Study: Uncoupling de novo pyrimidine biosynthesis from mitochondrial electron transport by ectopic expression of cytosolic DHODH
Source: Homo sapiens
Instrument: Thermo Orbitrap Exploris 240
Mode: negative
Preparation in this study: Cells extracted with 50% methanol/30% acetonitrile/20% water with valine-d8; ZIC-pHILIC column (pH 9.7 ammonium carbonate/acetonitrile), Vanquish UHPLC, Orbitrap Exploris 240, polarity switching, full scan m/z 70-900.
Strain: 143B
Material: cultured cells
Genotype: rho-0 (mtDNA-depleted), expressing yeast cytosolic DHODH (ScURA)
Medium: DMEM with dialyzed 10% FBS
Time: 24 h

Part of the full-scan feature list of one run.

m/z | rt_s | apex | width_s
98.025 | 861 | 3.4e5 | 23
788.724 | 861 | 2.8e5 | 5
163.062 | 861 | 2.8e5 | 18
680.769 | 861 | 2.6e5 | 4
647.439 | 861 | 1.7e5 | 5
143.071 | 861 | 1.6e5 | 8
605.792 | 862 | 7.4e5 | 7
744.742 | 862 | 5.8e5 | 7
797.724 | 862 | 5.0e5 | 8
817.720 | 862 | 4.5e5 | 6
643.448 | 862 | 3.6e5 | 4
658.774 | 863 | 7.9e5 | 6
700.760 | 863 | 6.8e5 | 11
806.725 | 863 | 3.2e5 | 5
711.756 | 864 | 5.8e5 | 9
281.249 | 864 | 1.7e5 | 12
714.091 | 865 | 2.9e5 | 9
678.770 | 865 | 2.5e5 | 11
771.403 | 866 | 4.0e5 | 11
86.975 | 867 | 7.1e5 | 30
754.082 | 868 | 1.3e6 | 7
236.931 | 868 | 1.2e6 | 28
696.778 | 868 | 4.5e5 | 10
61.001 | 868 | 4.3e5 | 7
782.076 | 868 | 2.3e5 | 7
61.005 | 868 | 1.7e5 | 18
842.046 | 868 | 2.9e5 | 11
162.982 | 868 | 2.1e5 | 17
100.217 | 868 | 1.7e5 | 5
683.439 | 869 | 9.7e5 | 17
860.047 | 869 | 9.1e5 | 8
648.118 | 869 | 3.4e5 | 14
788.086 | 869 | 2.5e5 | 6
340.881 | 870 | 7.0e5 | 14
749.761 | 870 | 5.3e5 | 16
228.923 | 870 | 4.5e5 | 8
803.070 | 870 | 4.0e5 | 9
895.368 | 870 | 3.4e5 | 7
246.942 | 871 | 1.2e6 | 16
60.999 | 871 | 6.3e5 | 6
145.984 | 871 | 6.2e5 | 18
124.972 | 871 | 3.5e5 | 14
180.926 | 871 | 3.4e5 | 17
845.223 | 871 | 3.1e5 | 7
666.280 | 872 | 1.0e6 | 14
470.841 | 872 | 9.2e5 | 18
226.862 | 872 | 9.1e5 | 13
707.770 | 872 | 6.2e5 | 15
354.892 | 872 | 5.0e5 | 16
633.795 | 872 | 4.9e5 | 17
683.773 | 872 | 4.6e5 | 8
813.734 | 872 | 4.4e5 | 11
860.381 | 872 | 4.3e5 | 16
315.402 | 872 | 3.4e5 | 13
83.724 | 872 | 3.2e5 | 7
613.298 | 873 | 1.1e6 | 11
877.707 | 873 | 9.0e5 | 10
686.277 | 873 | 7.3e5 | 10
183.984 | 873 | 4.1e5 | 12
744.742 | 873 | 4.1e5 | 9
716.788 | 873 | 4.1e5 | 7
711.433 | 873 | 4.0e5 | 6
454.351 | 873 | 3.5e5 | 14
82.975 | 873 | 3.3e5 | 11
73.976 | 873 | 1.8e5 | 9
272.922 | 874 | 1.3e6 | 16
767.413 | 874 | 9.9e5 | 9
295.405 | 874 | 9.5e5 | 8
430.848 | 874 | 8.7e5 | 13
789.404 | 874 | 7.9e5 | 10
585.796 | 874 | 7.8e5 | 6
590.814 | 874 | 7.6e5 | 7
378.885 | 874 | 7.0e5 | 7
100.002 | 874 | 6.2e5 | 12
643.796 | 874 | 5.0e5 | 10
789.738 | 874 | 4.2e5 | 12
825.226 | 874 | 4.0e5 | 14
655.290 | 874 | 3.9e5 | 8
719.429 | 874 | 3.1e5 | 11
855.724 | 874 | 2.8e5 | 7
242.945 | 874 | 2.4e5 | 7
190.955 | 874 | 2.0e5 | 16
85.030 | 874 | 1.8e5 | 43
536.813 | 875 | 9.9e5 | 13
364.877 | 875 | 9.8e5 | 23
373.867 | 875 | 8.1e5 | 12
560.316 | 875 | 7.4e5 | 4
68.089 | 875 | 7.2e5 | 12
772.244 | 875 | 6.9e5 | 12
760.752 | 875 | 6.6e5 | 7
633.294 | 875 | 6.6e5 | 15
387.878 | 875 | 5.5e5 | 10
335.398 | 875 | 5.2e5 | 13
314.918 | 875 | 4.5e5 | 11
817.398 | 875 | 4.2e5 | 7
605.792 | 875 | 3.7e5 | 12
527.330 | 875 | 3.6e5 | 7
204.971 | 875 | 3.3e5 | 6
91.637 | 875 | 3.3e5 | 12
100.218 | 875 | 3.2e5 | 8
287.899 | 875 | 3.0e5 | 15
246.898 | 875 | 2.3e5 | 10
802.737 | 876 | 1.2e6 | 19
652.789 | 876 | 1.2e6 | 12
313.918 | 876 | 1.0e6 | 15
838.056 | 876 | 9.3e5 | 13
873.378 | 876 | 8.9e5 | 15
719.262 | 876 | 7.3e5 | 17
758.753 | 876 | 7.2e5 | 7
228.926 | 876 | 7.0e5 | 7
226.864 | 876 | 6.7e5 | 17
342.895 | 876 | 6.3e5 | 13
864.717 | 876 | 6.1e5 | 11
298.906 | 876 | 6.0e5 | 21
499.827 | 876 | 5.1e5 | 7
320.885 | 876 | 4.9e5 | 5
60.759 | 876 | 4.6e5 | 14
866.716 | 876 | 4.4e5 | 8
792.240 | 876 | 4.1e5 | 15
732.426 | 876 | 2.8e5 | 12
83.724 | 876 | 2.8e5 | 7
237.124 | 876 | 2.8e5 | 7
795.415 | 876 | 2.8e5 | 8
286.890 | 876 | 2.4e5 | 10
732.091 | 877 | 9.9e5 | 6
601.805 | 877 | 7.2e5 | 12
739.258 | 877 | 6.5e5 | 7
228.924 | 877 | 6.2e5 | 12
60.986 | 877 | 5.5e5 | 5
767.748 | 877 | 4.3e5 | 9
825.059 | 877 | 3.5e5 | 14
162.958 | 878 | 1.1e6 | 9
324.885 | 878 | 5.8e5 | 17
102.990 | 878 | 3.3e5 | 14
312.908 | 878 | 3.0e5 | 7
825.728 | 879 | 8.6e5 | 14
303.909 | 879 | 4.5e5 | 5
897.703 | 879 | 4.2e5 | 14
392.854 | 879 | 1.7e5 | 7
218.921 | 881 | 4.8e5 | 29
779.729 | 881 | 4.4e5 | 8
799.726 | 882 | 3.4e5 | 6
794.727 | 882 | 3.0e5 | 4
620.783 | 882 | 8.0e5 | 7
640.779 | 882 | 7.5e5 | 6
726.748 | 882 | 7.1e5 | 7
673.765 | 882 | 6.7e5 | 8
693.761 | 882 | 5.3e5 | 6
461.836 | 882 | 4.1e5 | 7
688.763 | 882 | 2.9e5 | 5
375.868 | 883 | 1.3e6 | 8
746.744 | 883 | 8.1e5 | 4
487.818 | 883 | 2.4e5 | 7
754.731 | 883 | 1.6e5 | 7
562.798 | 884 | 7.3e5 | 8
567.801 | 884 | 5.7e5 | 5
734.734 | 884 | 5.5e5 | 7
681.753 | 884 | 5.0e5 | 4
840.699 | 884 | 4.9e5 | 7
342.882 | 884 | 3.9e5 | 9
587.797 | 884 | 3.6e5 | 8
500.824 | 884 | 3.1e5 | 6
668.763 | 884 | 2.0e5 | 4
284.898 | 885 | 7.2e5 | 8
383.855 | 885 | 6.1e5 | 7
328.888 | 885 | 3.7e5 | 8
856.672 | 885 | 3.3e5 | 5
636.757 | 885 | 3.0e5 | 5
575.788 | 885 | 2.8e5 | 6
302.891 | 885 | 2.6e5 | 7
446.822 | 885 | 2.3e5 | 7
87.045 | 885 | 1.7e5 | 16
458.832 | 885 | 1.4e5 | 4
363.859 | 886 | 6.8e5 | 6
644.744 | 886 | 5.2e5 | 6
750.708 | 886 | 3.7e5 | 4
380.851 | 886 | 3.3e5 | 6
222.924 | 886 | 3.0e5 | 8
516.798 | 886 | 2.6e5 | 6
583.776 | 886 | 2.3e5 | 4
206.918 | 886 | 2.1e5 | 7
656.753 | 886 | 1.9e5 | 5
281.161 | 886 | 1.9e5 | 35
200.942 | 887 | 1.2e6 | 5
472.808 | 887 | 1.0e6 | 8
538.780 | 887 | 8.1e5 | 6
578.772 | 887 | 5.6e5 | 5
180.932 | 887 | 4.5e5 | 9
603.771 | 887 | 3.1e5 | 4
434.813 | 887 | 3.0e5 | 10
288.896 | 887 | 3.0e5 | 6
314.880 | 887 | 1.5e5 | 6
424.828 | 888 | 7.0e5 | 6
371.846 | 888 | 4.6e5 | 4
594.746 | 888 | 3.6e5 | 6
379.833 | 888 | 2.4e5 | 6
143.071 | 888 | 1.8e5 | 11
206.911 | 889 | 7.0e5 | 8
488.782 | 889 | 6.4e5 | 8
140.940 | 889 | 4.5e5 | 12
440.802 | 889 | 4.5e5 | 5
660.718 | 889 | 3.1e5 | 5
391.842 | 889 | 3.0e5 | 7
532.772 | 889 | 2.1e5 | 6
474.806 | 889 | 1.9e5 | 7
161.958 | 889 | 1.8e5 | 9
462.797 | 889 | 1.6e5 | 7
619.745 | 889 | 1.6e5 | 5
269.249 | 889 | 1.4e5 | 27
554.754 | 890 | 6.0e5 | 7
504.756 | 890 | 5.0e5 | 8
570.728 | 890 | 4.2e5 | 7
368.841 | 890 | 3.1e5 | 6
384.815 | 890 | 2.9e5 | 12
304.870 | 890 | 2.6e5 | 7
328.850 | 891 | 5.2e5 | 7
450.787 | 891 | 3.7e5 | 9
344.861 | 891 | 2.4e5 | 7
118.958 | 892 | 6.9e5 | 17
344.823 | 892 | 4.6e5 | 9
466.761 | 892 | 3.6e5 | 14
184.929 | 892 | 2.5e5 | 14
356.832 | 892 | 1.4e5 | 7
327.855 | 892 | 1.3e5 | 6
271.228 | 892 | 1.2e5 | 8
398.791 | 893 | 9.6e5 | 12
194.908 | 893 | 8.9e5 | 12
586.702 | 893 | 3.8e5 | 17
548.746 | 893 | 3.3e5 | 12
74.968 | 893 | 3.2e5 | 13
141.974 | 893 | 2.9e5 | 12
281.249 | 893 | 2.4e5 | 28
708.640 | 893 | 2.4e5 | 6
205.917 | 893 | 2.2e5 | 12
94.991 | 893 | 2.1e5 | 7
456.776 | 893 | 1.6e5 | 5
238.898 | 893 | 1.5e5 | 11
358.799 | 894 | 1.2e6 | 13
464.763 | 894 | 1.1e6 | 15
278.852 | 894 | 6.5e5 | 11
336.817 | 894 | 3.9e5 | 10
252.905 | 894 | 3.7e5 | 22
536.704 | 894 | 1.5e5 | 12
506.754 | 894 | 1.5e5 | 13
360.835 | 894 | 1.5e5 | 8
404.825 | 894 | 1.1e5 | 7
238.859 | 895 | 6.9e5 | 12
480.737 | 895 | 6.4e5 | 14
216.916 | 895 | 4.0e5 | 14
250.868 | 895 | 3.5e5 | 15
520.730 | 895 | 3.3e5 | 14
564.720 | 895 | 3.0e5 | 11
602.676 | 895 | 3.0e5 | 9
400.789 | 895 | 2.7e5 | 14
196.906 | 895 | 2.2e5 | 5
214.911 | 895 | 1.8e5 | 16
128.997 | 895 | 1.7e5 | 23
338.815 | 895 | 1.5e5 | 7
498.709 | 895 | 1.4e5 | 8
154.915 | 896 | 1.3e6 | 13
222.885 | 896 | 1.1e6 | 13
292.828 | 896 | 7.0e5 | 10
320.843 | 896 | 5.7e5 | 11
97.984 | 896 | 5.1e5 | 16
360.797 | 896 | 3.1e5 | 10
156.914 | 896 | 2.9e5 | 8
294.826 | 896 | 2.6e5 | 8
200.903 | 896 | 2.3e5 | 13
442.781 | 896 | 2.2e5 | 13
416.763 | 896 | 1.5e5 | 12
234.894 | 897 | 3.7e5 | 15
374.773 | 897 | 3.2e5 | 10
580.694 | 897 | 2.8e5 | 6
172.926 | 897 | 2.4e5 | 14
458.755 | 897 | 1.9e5 | 11
522.728 | 897 | 1.9e5 | 9
436.773 | 897 | 1.5e5 | 11
494.744 | 897 | 1.4e5 | 12
478.771 | 897 | 1.3e5 | 7
414.765 | 897 | 4.2e5 | 10
162.948 | 897 | 2.8e5 | 18
482.735 | 897 | 2.5e5 | 11
420.799 | 897 | 1.8e5 | 11
260.906 | 897 | 1.5e5 | 7
60.987 | 898 | 6.2e5 | 10
61.000 | 898 | 4.8e5 | 8
290.861 | 898 | 3.7e5 | 16
119.002 | 898 | 1.7e5 | 12
102.064 | 898 | 1.3e5 | 7
93.001 | 898 | 1.1e5 | 15
86.975 | 899 | 6.4e5 | 29
496.711 | 899 | 3.7e5 | 7
224.166 | 900 | 2.9e5 | 24
235.121 | 900 | 1.6e5 | 12
226.865 | 901 | 3.3e5 | 9
185.155 | 901 | 1.8e5 | 16
412.799 | 902 | 1.9e5 | 12
156.946 | 903 | 7.7e5 | 25
143.108 | 903 | 1.1e5 | 16
626.694 | 904 | 1.6e5 | 15
600.709 | 904 | 1.3e5 | 9
256.240 | 904 | 1.2e5 | 9
94.990 | 905 | 2.0e5 | 21
450.787 | 905 | 1.3e5 | 12
554.754 | 906 | 2.8e5 | 9
535.740 | 906 | 1.7e5 | 8
199.134 | 906 | 1.6e5 | 28
478.771 | 906 | 1.6e5 | 9
518.763 | 906 | 1.5e5 | 9
494.767 | 906 | 1.1e5 | 5
61.000 | 907 | 5.0e5 | 7
60.981 | 907 | 2.4e5 | 26
61.005 | 907 | 1.9e5 | 14
356.832 | 907 | 1.9e5 | 10
532.772 | 907 | 1.4e5 | 8
432.815 | 908 | 7.4e5 | 10
486.780 | 908 | 1.9e5 | 5
285.271 | 908 | 1.3e5 | 9
64.001 | 908 | 1.1e5 | 11
462.797 | 909 | 3.0e5 | 15
440.802 | 909 | 2.2e5 | 9
606.717 | 910 | 1.9e5 | 7
527.753 | 910 | 1.8e5 | 6
466.784 | 910 | 1.7e5 | 5
511.779 | 910 | 1.2e5 | 7
78.959 | 911 | 4.1e5 | 27
538.780 | 911 | 2.9e5 | 17
478.793 | 911 | 2.0e5 | 5
690.700 | 911 | 1.5e5 | 11
115.077 | 911 | 9.1e4 | 9
140.978 | 912 | 1.1e6 | 9
194.906 | 912 | 9.4e5 | 7
416.841 | 912 | 9.3e5 | 22
166.957 | 912 | 7.9e5 | 5
144.975 | 912 | 7.4e5 | 24
188.939 | 912 | 6.8e5 | 21
456.834 | 912 | 4.6e5 | 15
355.872 | 912 | 2.7e5 | 14
312.914 | 912 | 2.6e5 | 29
237.134 | 912 | 2.3e5 | 35
578.773 | 912 | 1.8e5 | 9
617.744 | 912 | 1.6e5 | 8
430.993 | 912 | 1.4e5 | 14
314.879 | 913 | 1.5e5 | 8
594.745 | 913 | 1.3e5 | 8
310.878 | 913 | 8.2e5 | 26
472.808 | 913 | 3.7e5 | 11
470.806 | 913 | 2.9e5 | 9
590.743 | 913 | 2.6e5 | 8
476.792 | 913 | 2.0e5 | 7
644.744 | 913 | 1.7e5 | 15
184.968 | 914 | 3.9e5 | 9
522.806 | 914 | 2.5e5 | 22
424.828 | 914 | 2.3e5 | 15
462.819 | 915 | 2.7e5 | 13
495.805 | 915 | 2.4e5 | 17
184.961 | 915 | 1.9e5 | 49
89.043 | 915 | 1.6e5 | 32
93.001 | 915 | 8.7e4 | 6
350.869 | 916 | 7.7e5 | 26
60.986 | 916 | 5.6e5 | 14
417.824 | 916 | 3.1e5 | 8
568.761 | 916 | 2.7e5 | 27
503.792 | 916 | 2.4e5 | 22
61.002 | 916 | 2.0e5 | 22
88.040 | 916 | 1.6e5 | 7
409.837 | 917 | 4.8e5 | 10
206.950 | 917 | 3.0e5 | 22
434.836 | 917 | 2.6e5 | 15
468.805 | 917 | 2.5e5 | 25
628.770 | 917 | 2.0e5 | 12
450.810 | 917 | 2.0e5 | 10
143.071 | 917 | 2.0e5 | 18
658.752 | 918 | 2.4e5 | 12
408.854 | 918 | 2.3e5 | 15
654.751 | 918 | 1.4e5 | 6
185.155 | 918 | 1.3e5 | 9
334.896 | 919 | 9.3e5 | 19
400.867 | 919 | 6.0e5 | 19
268.924 | 919 | 4.9e5 | 15
430.849 | 919 | 3.2e5 | 23
454.832 | 919 | 2.6e5 | 20
298.906 | 919 | 2.5e5 | 31
680.733 | 919 | 2.0e5 | 14
87.045 | 919 | 1.8e5 | 36
293.176 | 919 | 1.6e5 | 13
562.798 | 919 | 1.6e5 | 9
166.994 | 919 | 1.4e5 | 12
228.932 | 920 | 1.2e6 | 24
294.904 | 920 | 4.3e5 | 10
364.877 | 920 | 4.1e5 | 23
552.787 | 920 | 3.4e5 | 20
486.815 | 920 | 3.4e5 | 30
487.818 | 920 | 2.9e5 | 16
442.823 | 920 | 2.3e5 | 18
696.707 | 920 | 1.9e5 | 12
533.796 | 920 | 1.7e5 | 13
396.844 | 921 | 2.2e5 | 17
373.867 | 921 | 2.2e5 | 13
541.783 | 921 | 1.6e5 | 10
